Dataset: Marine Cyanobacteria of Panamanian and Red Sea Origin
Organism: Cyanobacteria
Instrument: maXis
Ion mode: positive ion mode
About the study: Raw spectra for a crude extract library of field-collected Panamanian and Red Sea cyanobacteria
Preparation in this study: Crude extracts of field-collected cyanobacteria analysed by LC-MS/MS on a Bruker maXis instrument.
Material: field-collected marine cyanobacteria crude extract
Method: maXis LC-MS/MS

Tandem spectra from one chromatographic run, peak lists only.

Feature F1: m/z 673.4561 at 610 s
169.0881	7
173.1325	7
184.0723	6
193.1215	5
195.1277	5
207.1304	6
219.1791	5
229.1386	5
269.1069	5
303.1949	5
310.1534	5
311.2587	7
332.1855	11
363.2412	6
447.2517	6
515.3350	6
669.4878	6
670.4571	9
670.9586	8
671.3206	7
671.4423	28
673.4466	100

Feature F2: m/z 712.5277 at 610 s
159.1167	26
164.1074	19
180.0725	19
184.0769	16
185.1539	100
186.1542	16
248.1304	17
277.2190	18
279.2326	16
295.1412	15
295.1844	16
361.2267	16
377.2262	16
468.2058	18
631.4307	33
646.1834	19
709.4365	32
709.4785	19
710.3854	17
710.4531	54
710.5085	21
712.5208	71

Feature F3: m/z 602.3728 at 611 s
200.1418	8
219.1389	11
223.1037	7
228.1367	20
246.1501	32
250.1489	7
256.1324	17
264.2674	7
274.1428	42
292.1543	19
370.2003	10
371.2055	10
430.2165	8
482.3231	16
483.3307	8
490.2360	12
491.2703	8
503.3189	7
542.3435	18
543.3632	7
600.3615	8
602.3648	100

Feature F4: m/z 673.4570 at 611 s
54.9617	4
137.1367	4
184.0741	6
185.1626	5
189.0840	3
331.1857	4
341.2119	3
421.2598	5
422.2575	5
515.3342	4
578.3242	4
595.4185	5
654.3669	3
654.8165	4
655.4753	4
669.4840	6
670.4639	7
670.9470	6
671.2815	3
671.3377	4
671.4289	15
673.4484	100

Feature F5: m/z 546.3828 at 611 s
119.0820	13
161.0608	12
179.0691	19
189.0572	12
190.0632	14
197.0816	15
207.0655	13
225.0766	51
226.0834	14
322.1238	17
338.2044	11
347.2187	12
355.2128	16
356.2055	12
377.1902	32
378.2099	15
395.2118	12
434.2650	13
437.2213	28
489.3207	27
543.3621	20
546.3773	100

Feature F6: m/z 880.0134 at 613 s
292.0083	7
298.9880	37
299.9897	8
300.9874	12
301.9867	10
311.9953	22
313.9879	15
315.9973	8
383.3102	12
384.3189	8
385.3010	8
518.3389	7
588.9993	33
589.9944	9
590.9963	38
592.0013	14
592.9982	17
594.0028	9
651.4564	7
877.4944	13
878.0087	48
880.0062	100

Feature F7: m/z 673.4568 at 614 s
109.0995	2
184.0779	2
185.1686	2
198.1396	2
331.1629	2
331.1921	2
332.1918	3
363.2479	2
388.2383	2
407.2370	2
430.2956	2
434.7271	2
435.2787	2
489.2833	2
515.3226	3
592.2434	2
669.4869	2
670.4694	4
670.5125	4
670.9566	3
671.4297	9
673.4508	100

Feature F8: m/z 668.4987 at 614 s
137.0971	11
185.1550	100
186.1262	11
186.1558	28
221.0974	10
288.1924	10
335.1815	25
336.1807	10
343.2020	14
353.2333	12
361.2044	13
369.2462	10
378.1912	17
432.1971	12
588.1029	11
624.6524	11
652.2897	13
659.9595	12
665.2822	14
665.4136	42
666.4532	16
668.4944	87

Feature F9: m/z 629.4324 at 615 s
119.0878	9
120.0751	6
185.1383	7
216.1014	6
219.1758	7
223.1282	6
251.0920	8
269.1052	13
276.2690	10
277.2776	6
291.1843	12
307.1452	7
308.1479	9
344.2216	7
411.7635	6
425.2995	6
460.2574	8
471.2818	7
520.2958	9
612.4658	13
613.4720	9
629.4267	100

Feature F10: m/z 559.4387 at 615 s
109.0974	5
109.1264	3
131.0799	3
135.1161	3
151.0742	3
155.1157	5
170.1120	2
181.0964	3
184.0717	3
219.1703	5
255.2216	3
259.1859	3
277.2006	4
283.1577	2
463.3790	4
473.3647	3
527.3701	3
556.2750	4
556.4157	4
557.3048	3
557.3813	6
559.4351	100

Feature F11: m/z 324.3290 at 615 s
121.0982	4
149.1299	4
184.1657	4
199.1880	6
324.3265	100

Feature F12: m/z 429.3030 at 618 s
121.1015	13
152.1032	8
173.1324	6
251.1626	12
274.1643	8
276.1920	7
297.1948	6
344.2011	8
346.2594	9
349.2725	36
350.2760	20
385.2845	11
415.2433	6
426.4090	10
427.3283	6
427.4099	9
429.2985	100

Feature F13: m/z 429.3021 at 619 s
135.0788	8
147.1204	9
159.1139	8
185.1357	8
297.1748	7
331.2203	8
349.2728	40
350.2746	6
385.2766	10
411.3640	7
412.2982	7
412.3770	6
415.2410	5
426.2093	7
426.2968	6
427.3044	14
427.3668	11
429.2974	100

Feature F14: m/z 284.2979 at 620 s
96.0879	6
107.0863	5
113.1023	3
121.1025	9
125.0953	6
135.1158	5
139.1132	6
153.1265	3
163.1502	6
167.1438	6
177.1630	8
181.1587	4
189.1623	5
191.1773	7
196.1832	7
205.2037	3
209.1959	3
227.2020	3
247.2428	13
265.2546	15
266.2533	6
284.2964	100

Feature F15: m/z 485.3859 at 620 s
151.1511	7
169.0867	7
197.0917	5
209.1282	6
237.1201	9
282.2021	5
287.2028	6
482.2426	5
483.3270	7
483.3742	7
485.3814	100

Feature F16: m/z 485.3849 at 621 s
119.0829	4
137.0913	6
147.1140	10
150.0552	7
196.0985	7
237.1133	7
255.1721	7
283.2617	7
292.1706	7
313.2800	11
466.4409	5
482.3436	10
483.2802	5
483.3391	5
483.3511	7
485.3803	100

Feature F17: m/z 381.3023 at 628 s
95.0854	4
105.0691	31
106.0762	5
109.0998	4
120.0867	4
122.0960	13
143.0804	5
149.1313	4
196.1346	6
197.1335	4
220.0809	5
284.2927	20
285.2978	4
378.7846	4
381.2978	100

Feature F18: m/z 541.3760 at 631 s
165.1306	7
191.1081	5
192.0727	5
236.1285	10
245.1467	6
254.1350	4
255.1447	8
349.1707	5
355.2237	10
369.2299	4
495.3728	6
499.2969	12
500.2847	4
501.2863	7
537.8384	6
538.3383	6
538.4078	6
539.2662	5
539.3975	11
539.4890	5
539.8463	9
541.3713	100

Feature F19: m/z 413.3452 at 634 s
97.0992	9
119.0856	14
125.8550	10
147.0808	15
162.1333	9
171.1214	15
173.1013	11
191.1070	17
199.1486	10
219.2173	9
225.1699	9
275.2093	9
288.1999	9
299.2393	9
326.1147	9
394.3812	8
395.3282	26
396.3304	11
410.7833	9
411.2647	10
411.2951	13
413.3399	100

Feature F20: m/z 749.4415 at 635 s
131.0449	14
184.0705	15
260.2034	10
279.1894	9
286.1436	36
308.1221	13
315.1893	10
331.1894	8
359.3635	9
361.2342	12
385.2390	11
390.1940	7
392.2791	29
396.1143	10
464.3000	45
465.3034	32
746.4012	12
746.4654	8
747.3389	38
747.4537	7
747.4971	9
749.4344	100

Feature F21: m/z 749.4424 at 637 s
103.0525	5
119.0863	5
131.0503	17
134.1026	4
156.1025	8
184.0734	20
275.1988	5
281.1866	5
286.1441	41
287.1498	17
308.1251	21
385.2359	11
386.2409	13
392.2759	23
393.2764	5
398.1102	7
464.2988	100
465.3027	23
746.4117	4
747.3392	11
747.4748	8
749.4329	81

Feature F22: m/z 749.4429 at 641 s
103.0513	3
131.0490	14
156.1037	9
184.0716	4
286.1437	38
287.1448	8
308.1249	13
309.1257	3
347.2746	3
374.2673	5
385.2350	4
392.2750	19
393.2794	5
394.2891	3
464.2988	76
465.3006	16
466.3034	3
579.3176	2
749.4342	100

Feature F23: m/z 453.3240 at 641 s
113.0587	3
139.1469	3
297.1621	3
353.2552	2
360.4235	3
393.3127	2
413.2641	4
451.3077	7
453.3190	100

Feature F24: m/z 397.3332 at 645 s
119.0893	3
143.0835	4
147.1166	2
157.1019	2
159.1156	3
177.1291	2
177.1610	3
201.0886	3
211.1441	3
298.3187	4
381.3136	2
383.3077	4
395.3318	4
397.3275	100

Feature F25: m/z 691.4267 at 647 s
133.0890	6
173.1403	6
197.1023	7
237.0142	6
322.3481	8
345.2130	6
357.2036	9
365.3539	7
366.3668	9
385.1278	5
397.3315	8
417.7415	7
420.2010	10
421.1981	7
435.3200	6
573.3798	6
661.6243	10
688.4659	8
689.3855	8
689.4390	31
689.5022	8
691.4175	100

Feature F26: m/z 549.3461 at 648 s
107.0877	4
133.0660	6
151.0758	6
161.0609	17
179.0713	26
180.0766	5
185.0809	9
189.0555	9
193.1237	5
197.0780	6
207.0667	22
225.0780	17
251.0899	6
311.2613	5
321.1324	6
377.1911	13
433.2495	8
437.2161	8
489.3247	15
490.3257	6
547.4016	5
549.3413	100

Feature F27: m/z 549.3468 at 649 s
119.0466	3
133.0643	5
151.0753	3
161.0591	15
179.0707	11
185.0798	4
189.0537	7
197.0803	5
207.0648	13
208.0685	4
225.0767	27
226.0763	4
265.0710	5
345.1652	3
377.1909	12
378.1950	4
381.1575	3
437.2191	6
489.3169	13
490.3170	4
547.3532	4
549.3409	100

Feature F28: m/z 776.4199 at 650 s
144.1005	9
164.1073	6
184.0724	28
211.1137	6
224.1268	7
242.1388	40
243.1380	11
244.1373	5
264.1208	49
265.1260	14
411.2715	6
542.3451	48
543.3461	12
544.3484	5
754.4836	6
756.5729	5
773.3423	7
773.4166	6
773.5042	5
774.4376	6
774.5941	5
776.4101	100

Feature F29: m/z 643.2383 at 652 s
122.0665	9
157.0987	9
213.1122	7
422.2086	8
493.1686	7
510.1822	9
519.1890	14
534.2241	8
538.2039	7
549.2061	8
550.2193	9
555.2144	7
565.2079	16
566.2020	12
584.2162	9
585.2169	15
592.5145	9
593.1934	11
623.4448	8
625.2228	19
641.4424	20
643.2314	100

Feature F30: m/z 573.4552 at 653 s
157.1161	6
184.0722	4
249.1693	4
251.0948	4
269.1024	6
272.1956	6
275.1600	4
286.1408	6
313.0462	7
329.2506	6
407.2380	4
570.3754	5
571.3903	6
571.4883	11
573.4485	100

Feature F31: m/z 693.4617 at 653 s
117.0693	12
118.0072	8
177.0880	8
264.2419	8
270.1470	10
279.1564	12
297.3047	8
322.3467	10
338.1140	12
349.1688	13
420.1986	17
425.2171	31
426.2167	16
437.2841	12
512.2012	9
623.2068	8
661.6233	9
662.4164	9
674.6423	10
690.4394	13
691.4476	23
693.4560	100

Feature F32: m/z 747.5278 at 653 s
165.1253	5
184.0719	9
277.1693	8
311.0192	8
311.2986	13
312.1215	8
313.2715	11
379.2704	8
481.8333	9
501.3421	5
549.3409	6
576.3345	7
639.2881	6
692.4593	6
743.5595	13
744.4763	11
744.5680	10
745.3518	12
745.3682	9
745.4541	20
745.5008	8
747.5217	100

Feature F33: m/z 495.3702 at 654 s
107.0834	7
123.1121	4
124.8396	5
140.0766	5
147.1122	5
165.0854	4
170.0829	3
175.0743	8
183.1008	7
188.0778	4
193.0929	5
219.1311	3
239.2429	6
331.1756	3
354.2643	4
453.3329	6
477.3586	5
485.4765	5
492.8538	4
493.3452	6
493.3795	8
495.3636	100

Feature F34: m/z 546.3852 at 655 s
121.0634	60
139.0769	38
161.0568	69
167.0737	48
168.0611	52
179.0721	58
180.0751	62
185.0853	82
186.0811	43
189.0561	69
207.0667	84
225.0729	96
226.0811	51
311.2574	44
321.1381	57
355.2141	43
377.1950	57
435.2482	47
489.3186	100
490.3168	41
543.3868	57
544.3536	90

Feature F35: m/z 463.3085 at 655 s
60.0908	3
105.0674	4
109.1019	3
140.0756	2
145.1034	4
147.1113	2
163.0698	3
167.0840	2
187.1496	2
229.1896	2
267.2151	2
351.1740	3
361.3440	3
367.2989	2
430.2754	2
445.3575	2
461.3905	2
463.3032	100

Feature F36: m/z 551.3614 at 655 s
105.0701	4
121.0626	5
123.0828	5
139.0746	10
161.0563	4
167.0698	13
183.0698	5
185.0809	7
189.0502	5
192.0633	5
207.0639	9
225.0757	9
237.1157	5
329.2169	4
379.2075	5
489.3262	4
491.3295	5
507.3328	5
548.3761	4
548.5982	4
549.3414	86
551.3569	100

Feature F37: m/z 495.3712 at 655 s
239.1486	3
253.1519	4
290.2975	5
369.2298	4
395.3130	7
475.3487	3
493.3670	5
495.3669	100

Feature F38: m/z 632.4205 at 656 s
133.0984	9
137.0601	8
138.0935	7
147.1189	8
188.1428	14
205.0854	14
217.1183	10
233.0790	9
234.1526	8
251.0873	20
266.1422	9
278.1374	9
290.1429	10
293.1744	13
308.1488	14
460.2656	9
463.2227	7
572.3945	16
629.4232	15
630.3988	35
630.6972	10
632.4155	100

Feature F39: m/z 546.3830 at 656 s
121.0646	12
139.0752	15
167.0730	16
179.0742	20
195.1419	10
197.0843	13
207.0674	15
214.0600	10
225.0780	21
226.0775	10
281.1433	15
297.2118	12
355.2076	11
377.1946	11
411.2742	12
435.2533	11
467.3399	11
543.3951	11
544.3657	47
544.4186	12
544.4943	11
546.3757	100

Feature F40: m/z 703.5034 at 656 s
129.0727	8
184.0734	25
185.1386	9
200.0818	7
207.1736	7
241.1136	8
279.1420	6
285.2455	6
289.1385	6
290.1371	8
344.3975	7
388.7332	7
397.2483	6
450.2647	8
528.3051	8
609.4426	7
623.4459	8
657.3901	11
700.5015	9
701.3754	8
701.4560	10
703.4936	100

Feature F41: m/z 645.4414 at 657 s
133.1007	8
145.1016	8
199.1097	9
249.1456	7
267.0865	9
284.1481	8
335.1843	71
336.1892	19
362.2881	9
391.2095	9
396.2731	9
478.2771	7
519.2264	7
549.3863	8
563.4193	8
568.4312	9
590.4092	10
625.2490	9
642.4502	12
643.3986	22
643.4432	15
645.4367	100

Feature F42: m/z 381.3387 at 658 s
52.9907	6
145.0973	4
146.1158	4
159.1226	6
291.1684	6
322.3086	5
366.2354	4
379.2845	4
381.3340	100

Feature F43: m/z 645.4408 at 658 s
137.0971	6
217.0877	5
265.0800	4
268.1628	4
283.2916	4
285.0973	6
290.1512	4
311.2597	5
326.1614	4
335.1856	29
336.1807	9
369.2377	6
391.2085	12
430.1977	6
495.9041	5
544.4197	5
545.4275	5
590.4080	5
625.4417	6
643.2329	7
643.4080	5
645.4327	100

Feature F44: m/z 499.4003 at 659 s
145.1049	6
187.0781	10
192.1388	5
241.1100	4
384.3259	6
401.3508	4
496.2894	6
496.3797	8
497.2847	4
497.3430	12
499.3965	100

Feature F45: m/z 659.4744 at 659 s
112.0818	6
137.0589	5
142.0759	5
160.0739	6
181.1189	7
211.1540	6
233.0749	9
312.1436	10
312.3124	6
319.2233	9
320.2229	7
333.1993	6
361.2354	13
362.2329	9
368.2119	6
443.3217	5
583.3856	7
604.3754	6
656.4078	6
656.4702	7
657.4711	26
659.4685	100

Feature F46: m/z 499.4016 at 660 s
188.1023	7
241.1019	5
391.2054	4
400.9511	6
401.3346	4
448.4384	6
497.3259	8
497.3687	13
499.3950	100

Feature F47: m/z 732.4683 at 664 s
152.1048	17
184.0736	19
184.1337	16
212.1303	16
252.1566	10
260.1639	15
268.1549	32
269.1559	16
282.1526	10
286.1640	21
288.1642	14
306.1689	20
324.1762	13
346.1653	21
347.1585	10
430.1980	16
570.3807	17
611.4135	12
728.3967	13
729.5021	16
730.4501	100
732.4609	58

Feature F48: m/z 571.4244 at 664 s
93.0677	5
145.0642	6
163.0747	7
179.0412	6
181.0490	9
181.0869	9
200.1219	5
207.0644	6
208.0749	8
215.1727	7
225.0755	5
235.0582	5
238.1458	4
253.0712	13
254.0706	4
327.1438	11
349.2748	6
440.2852	8
568.3917	6
569.2980	11
569.4078	13
571.4180	100

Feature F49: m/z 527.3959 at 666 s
133.0995	5
165.0523	6
175.1166	9
183.0676	12
282.2793	7
311.3048	6
315.2274	6
357.2781	8
525.2842	15
525.3786	19
527.3927	100

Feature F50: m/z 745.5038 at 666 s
137.1298	8
184.0783	26
186.1302	11
210.0834	8
226.1478	10
244.1759	10
312.3044	8
323.1066	8
399.2299	8
505.3420	11
533.3599	8
551.3769	8
552.3761	10
553.3757	9
573.3669	8
663.4940	16
685.4756	16
686.4839	8
737.5164	11
742.3782	11
743.3738	8
745.4953	100

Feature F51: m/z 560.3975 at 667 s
105.0640	6
133.0633	6
151.0764	27
179.0702	41
180.0735	6
181.1231	6
197.0803	32
208.1290	6
239.0961	7
257.1029	8
276.1208	5
336.1431	8
371.2228	5
390.2653	5
391.2089	18
447.2521	5
448.2696	13
449.2682	5
451.2300	9
503.3347	7
558.3754	49
560.3914	100

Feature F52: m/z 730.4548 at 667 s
184.0742	28
184.1329	11
242.1391	23
254.1547	10
264.1237	12
286.1642	16
306.1720	19
318.1679	12
328.1560	10
346.1665	18
448.2042	11
492.3259	13
559.3056	9
610.4039	9
620.3508	10
670.4235	19
671.4303	15
672.4405	10
726.3922	10
727.3990	18
727.4792	10
730.4505	100

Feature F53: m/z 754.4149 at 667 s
145.0902	13
159.1185	17
164.1050	11
184.0695	12
242.1376	52
244.1389	10
250.1414	9
264.1205	51
265.1227	18
268.1532	12
290.1404	12
331.1880	13
452.1834	10
453.1894	13
518.3459	54
519.3514	12
520.3481	10
592.3619	16
751.4533	15
751.5112	12
752.4113	77
754.4062	100

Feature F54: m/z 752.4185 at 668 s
145.0875	16
164.1065	9
184.0733	8
208.0917	7
211.1454	8
242.1387	61
264.1207	71
265.1233	21
282.1313	7
286.1388	8
331.1881	8
389.1528	7
518.3427	68
519.3497	28
520.3469	7
628.5004	12
669.4614	14
724.4604	8
749.3899	7
749.5047	13
750.4548	10
752.4102	100

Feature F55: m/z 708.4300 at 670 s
152.1088	13
153.0933	20
170.1180	16
184.1326	41
218.1166	18
236.1282	27
251.1381	13
254.1381	13
268.1548	100
269.1569	21
286.1646	49
287.1667	14
304.1723	15
430.1997	69
431.2020	27
432.2000	28
448.2074	26
546.3781	34
547.3795	21
690.4108	15
705.4733	15
708.4233	75

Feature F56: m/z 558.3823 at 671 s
107.0887	4
163.1120	4
179.0701	8
181.1217	16
190.1221	4
197.0813	9
198.0808	4
207.1366	5
216.0996	4
236.1285	14
239.0956	6
274.1064	4
276.1262	7
334.1248	10
336.1423	9
366.2641	7
389.2486	4
390.1876	4
446.2489	33
448.2646	12
555.3682	4
558.3760	100

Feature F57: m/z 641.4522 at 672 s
232.1338	51
246.1470	25
247.1338	30
256.1344	42
274.1422	26
274.1776	31
278.1361	33
280.1529	33
281.1403	26
285.1331	35
300.1207	27
340.1703	32
376.2032	26
472.2664	39
477.3243	42
478.3223	47
532.2837	29
562.4036	34
580.4179	27
584.3898	100
586.4103	41
639.4439	54

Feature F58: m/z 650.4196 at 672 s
143.0824	10
161.0970	15
172.0925	12
177.0917	18
205.0855	39
206.0942	13
223.0951	78
224.1046	17
261.0811	12
262.1448	10
284.1480	21
321.2038	17
353.1605	16
396.2746	22
397.2806	17
535.2927	10
589.3806	10
590.3998	13
646.4177	11
647.4349	67
648.4319	41
650.4149	100

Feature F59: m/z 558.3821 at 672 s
151.0704	8
161.1301	6
190.1214	10
197.0803	7
234.1126	10
236.1276	19
254.1369	13
274.0999	7
276.1184	8
305.1722	7
334.1259	14
335.1283	8
336.1397	8
388.2418	16
388.2838	6
389.2466	8
390.1891	7
446.2525	29
447.2572	14
448.2657	20
500.3709	14
558.3771	100

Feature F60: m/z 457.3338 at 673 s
135.0451	8
153.0549	44
155.0675	3
171.0116	5
171.0650	30
172.0694	5
210.1352	4
223.0882	4
241.1906	5
283.1914	15
284.1984	3
293.1890	6
311.2929	7
413.3045	5
414.3079	4
439.2999	5
454.4402	3
455.3537	14
457.3273	100

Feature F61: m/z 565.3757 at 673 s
80.9875	6
135.0435	7
157.0979	5
161.0586	13
163.0727	10
179.0712	13
181.0499	8
197.0813	27
198.0821	9
223.0971	9
225.0758	5
239.9752	6
253.0696	12
280.1466	7
309.1310	14
327.1418	9
503.3355	10
547.4498	6
562.3521	12
562.3996	8
563.3583	100
563.4618	7

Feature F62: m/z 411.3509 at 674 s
107.0814	9
109.0974	9
119.0847	5
133.0988	6
145.1079	4
149.1357	9
159.0841	6
199.1482	4
229.1928	6
253.1928	7
269.1918	7
295.2380	8
313.2523	4
391.3278	4
393.3509	7
395.3405	5
409.1855	4
409.3110	4
409.3786	5
411.3473	100

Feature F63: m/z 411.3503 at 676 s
100.9404	5
145.1031	4
147.1198	4
157.1052	9
183.1170	3
202.1743	5
213.1647	3
231.1707	5
391.3370	6
392.3705	4
393.3480	10
409.2151	6
409.3448	5
411.3465	100
